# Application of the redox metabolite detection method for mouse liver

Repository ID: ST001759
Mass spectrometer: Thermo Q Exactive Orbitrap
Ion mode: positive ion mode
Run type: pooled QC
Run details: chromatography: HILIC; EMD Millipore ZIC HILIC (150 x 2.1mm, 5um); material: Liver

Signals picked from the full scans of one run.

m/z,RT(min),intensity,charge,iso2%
435.938,3.66,2.7e5,-,-
377.145,3.74,2.8e5,1,-
113.071,3.81,4.1e5,-,-
809.977,3.84,5.2e5,1,-
414.005,3.86,1.8e7,-,-
232.154,3.86,1.5e7,1,1
416.000,3.86,1.4e6,1,3
442.037,3.86,5.6e5,1,-
415.009,3.93,3.0e6,-,-
150.112,3.93,4.2e5,1,-
418.961,3.96,6.0e6,1,8
814.933,4.08,2.0e6,1,23
434.935,4.08,1.6e6,-,-
172.097,4.08,4.3e5,1,-
311.164,4.08,3.4e5,-,-
239.139,4.08,3.3e5,-,-
268.104,4.10,3.9e6,1,1
347.101,4.10,2.6e5,-,-
276.180,4.13,3.6e5,1,-
180.087,4.20,5.9e5,1,-
836.914,4.20,3.8e5,1,21
251.077,4.23,2.7e5,1,-
217.118,4.25,3.3e5,1,-
220.118,4.28,2.6e6,1,1
74.096,4.35,5.2e6,-,-
136.062,4.40,2.3e6,-,-
74.096,4.45,5.3e6,-,-
136.062,4.48,3.0e6,1,-
271.092,4.48,3.5e5,1,-
74.096,4.55,4.8e6,-,-
166.086,4.58,1.8e6,-,-
74.096,4.73,5.2e6,-,-
218.139,4.75,7.5e6,1,1
114.066,4.75,1.4e6,1,-
416.110,4.75,5.9e5,1,33
141.066,4.78,1.3e6,-,-
166.086,4.88,1.2e7,1,-
120.081,4.88,7.7e6,-,-
158.118,4.95,7.9e6,1,-
74.096,4.95,5.7e6,-,-
